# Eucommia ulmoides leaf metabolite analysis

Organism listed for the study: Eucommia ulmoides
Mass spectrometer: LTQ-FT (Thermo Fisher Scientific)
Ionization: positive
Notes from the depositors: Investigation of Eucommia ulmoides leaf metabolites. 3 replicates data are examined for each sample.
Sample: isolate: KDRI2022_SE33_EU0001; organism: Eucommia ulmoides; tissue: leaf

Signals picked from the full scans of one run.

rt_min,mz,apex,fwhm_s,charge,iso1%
25.99,341.138,1.4e4,8,-,-
25.99,623.165,1.3e4,14,-,-
26.03,591.205,5.6e4,14,1,22
26.03,586.250,5.3e4,12,1,25
26.03,463.214,1.7e4,6,-,-
26.03,811.921,1.3e4,28,-,-
26.09,563.210,6.1e4,14,1,22
26.09,558.255,4.9e4,14,1,35
26.09,451.123,1.5e4,8,-,-
26.09,416.153,1.4e4,12,-,-
26.12,806.273,4.8e4,10,-,-
26.12,811.228,3.7e4,10,1,27
26.12,411.199,2.7e4,8,-,-
26.12,389.217,2.1e4,10,-,-
26.12,1171.273,1.8e4,29,-,-
26.12,771.196,1.8e4,10,-,-
26.12,623.197,1.7e4,10,-,-
26.12,400.218,1.4e4,7,-,-
26.12,1010.238,1.3e4,38,2,147
26.16,719.144,5.3e4,15,1,37
26.16,571.200,2.9e4,11,-,-
26.16,473.106,2.7e4,15,-,-
26.16,566.245,2.6e4,13,1,27
26.16,771.221,1.7e4,10,-,-
26.16,806.257,1.5e4,10,-,-
26.19,697.129,5.0e4,13,1,50
26.19,483.123,1.4e4,11,-,-
26.22,411.199,3.3e4,9,-,-
26.22,697.149,3.2e4,13,1,69
26.22,538.286,1.3e4,11,-,-
26.25,441.220,2.0e4,17,-,-
26.25,441.228,1.4e4,17,-,-
26.25,463.201,1.2e4,21,-,-
26.25,458.246,1.2e4,9,-,-
26.28,441.233,7.0e4,5,1,20
26.28,458.260,5.3e4,15,1,25
26.28,482.107,4.2e4,16,1,19
26.28,482.117,3.9e4,16,-,-
26.28,869.234,2.3e4,7,-,-
26.28,757.246,1.8e4,16,-,-
26.28,864.278,1.5e4,11,-,-
26.28,739.199,1.4e4,14,-,-
26.28,829.241,1.3e4,9,-,-
26.30,739.236,4.9e4,20,1,34
26.30,748.267,3.4e4,11,1,44
26.30,847.252,3.1e4,13,1,40
26.30,753.222,2.8e4,10,-,-
26.30,731.240,2.2e4,9,-,-
26.30,477.230,2.1e4,6,-,-
26.30,1021.320,1.7e4,8,-,-
26.37,291.080,5.9e4,14,1,15
26.37,598.192,4.6e4,12,-,-
26.37,291.084,3.6e4,14,1,25
26.37,503.191,2.7e4,9,-,-
26.37,772.203,2.3e4,14,1,52
26.37,581.165,1.9e4,11,-,-
26.37,745.329,1.7e4,9,-,-
26.37,455.100,1.5e4,9,-,-
26.37,236.184,1.3e4,17,-,-
26.41,705.237,7.2e4,11,1,32
26.41,705.204,2.0e4,11,-,-
26.41,434.165,2.0e4,9,-,-
26.41,291.089,1.8e4,14,-,-
26.41,550.171,1.8e4,18,-,-
26.45,432.150,3.0e4,13,-,-
26.45,700.249,1.4e4,9,1,37
26.45,1154.772,1.3e4,33,-,-
26.48,439.108,1.8e4,13,-,-
26.48,439.116,1.8e4,13,-,-
26.48,707.218,1.6e4,9,-,-
26.52,434.166,6.3e4,9,1,23
26.52,444.243,4.7e4,9,-,-
26.52,309.999,4.4e4,9,-,-
26.52,469.132,3.8e4,14,-,-
26.52,434.153,1.3e4,11,-,-
26.55,380.032,5.0e4,32,1,19
26.55,377.042,3.4e4,31,-,-
26.55,379.039,3.0e4,93,-,-
26.55,271.188,2.6e4,53,-,-
26.55,563.210,2.0e4,14,-,-
26.55,558.255,1.9e4,12,-,-
26.55,307.994,1.5e4,112,-,-
26.60,455.248,5.1e4,11,-,-
26.60,427.218,4.8e4,12,1,18
26.60,309.998,4.8e4,22,-,-
26.60,730.257,4.2e4,12,1,33
26.60,735.212,3.9e4,12,1,32
26.60,730.280,3.7e4,9,-,-
26.60,396.623,2.8e4,9,-,-
26.60,735.235,2.7e4,9,-,-
26.60,444.231,2.2e4,9,-,-
26.60,713.266,2.2e4,11,-,-
26.60,449.186,2.0e4,11,-,-
26.60,389.160,1.8e4,9,-,-
26.60,449.194,1.7e4,14,-,-
26.60,521.193,1.2e4,16,-,-
26.68,889.197,4.5e4,22,1,58
26.68,884.242,2.4e4,22,-,-
26.68,473.597,1.7e4,11,-,-
26.71,889.178,1.6e4,13,1,48
26.74,308.002,3.4e4,20,-,-
26.74,811.404,1.4e4,31,-,-
26.78,472.275,6.7e4,11,-,-
26.78,455.235,3.2e4,11,1,23
26.78,433.594,2.5e4,23,2,69
26.78,420.187,1.6e4,15,-,-
26.78,477.216,1.4e4,11,-,-
26.78,889.145,1.3e4,25,-,-
26.78,472.260,1.3e4,11,-,-
26.82,436.181,3.0e4,13,1,22
26.82,441.137,2.5e4,11,-,-
26.82,307.077,1.6e4,15,-,-
26.82,439.158,1.2e4,11,-,-
26.85,869.222,5.1e4,28,-,-
26.85,867.242,1.6e4,28,1,50
26.85,455.257,1.2e4,13,-,-
26.89,586.213,1.8e4,12,-,-
26.93,302.121,1.4e4,17,-,-
26.96,307.079,4.3e4,19,-,-
26.96,652.188,2.7e4,17,-,-
26.96,302.117,2.2e4,17,-,-
26.96,1155.243,2.0e4,17,1,52
26.96,561.194,1.9e4,17,-,-
26.96,309.191,1.6e4,28,-,-
26.96,307.073,1.5e4,12,-,-
26.99,302.124,7.0e4,13,1,14
26.99,577.203,2.4e4,12,-,-
26.99,799.158,2.4e4,12,-,-
26.99,657.143,2.2e4,17,-,-
26.99,331.173,1.3e4,12,-,-
26.99,617.629,1.3e4,19,-,-
27.02,253.071,1.9e4,21,-,-
27.02,414.080,1.5e4,10,-,-
27.06,718.162,6.9e4,10,1,25
27.06,351.068,6.5e4,15,-,-
27.06,723.118,4.4e4,10,1,28
27.06,613.141,3.0e4,12,-,-
27.06,435.220,2.3e4,13,-,-
27.06,1172.304,1.9e4,39,1,90
27.06,1177.260,1.6e4,20,1,61
27.06,411.199,1.3e4,10,-,-
27.09,380.033,5.5e4,16,1,20
27.09,559.273,4.8e4,11,1,20
27.09,554.318,4.6e4,9,1,42
27.09,373.053,3.1e4,13,1,22
27.09,351.075,3.1e4,13,1,27
27.09,959.347,2.6e4,15,1,60
27.09,323.055,1.7e4,11,-,-
27.09,416.153,1.2e4,24,-,-
27.15,419.170,3.5e4,7,1,42
27.15,673.120,1.4e4,11,-,-
27.18,765.244,5.0e4,9,1,27
27.18,765.220,4.6e4,12,1,25
27.18,464.177,3.7e4,14,-,-
27.18,434.202,3.2e4,7,1,15
27.18,743.277,2.5e4,12,1,42
27.18,469.132,2.3e4,14,-,-
27.18,411.628,1.6e4,9,-,-
27.18,439.158,1.5e4,12,-,-
27.18,318.100,1.3e4,7,-,-
27.21,760.289,3.9e4,12,1,46
27.21,760.265,3.4e4,14,1,45
27.21,598.250,1.7e4,12,-,-
27.25,435.220,2.4e4,12,-,-
27.25,401.160,2.1e4,10,-,-
27.25,434.202,1.4e4,7,-,-
27.28,415.150,3.1e4,20,-,-
27.28,318.101,2.1e4,13,-,-
27.28,752.313,2.1e4,18,-,-
27.28,1444.343,1.8e4,65,-,-
27.28,717.276,1.7e4,22,-,-
27.28,323.049,1.6e4,21,-,-
27.28,383.097,1.3e4,34,-,-
27.32,323.056,6.4e4,18,-,-
27.32,561.195,2.7e4,11,-,-
27.32,556.239,1.9e4,16,-,-
27.32,639.088,1.5e4,15,-,-
27.43,753.259,6.0e4,11,1,34
27.43,748.303,4.9e4,11,1,39
27.43,789.246,2.3e4,13,1,50
27.43,331.103,2.2e4,13,-,-
27.43,806.273,2.0e4,11,-,-
27.43,811.228,1.8e4,11,-,-
27.43,753.221,1.3e4,11,1,30
27.51,413.215,2.7e4,11,-,-
27.51,408.259,1.6e4,18,-,-
27.51,373.222,1.2e4,9,-,-
27.54,741.183,7.1e4,20,1,55
27.54,1029.246,5.9e4,25,1,54
27.54,380.032,4.4e4,11,1,21
27.54,1443.339,2.4e4,52,-,-
27.54,763.165,1.8e4,16,1,38
27.54,431.095,1.2e4,18,-,-
27.58,758.209,3.6e4,20,1,51
27.58,627.156,2.8e4,13,-,-
27.58,741.146,1.7e4,20,1,48
27.58,741.169,1.2e4,25,1,61
27.66,765.186,5.5e4,11,1,27
27.66,743.167,4.4e4,11,1,31
27.66,743.191,3.5e4,12,1,27
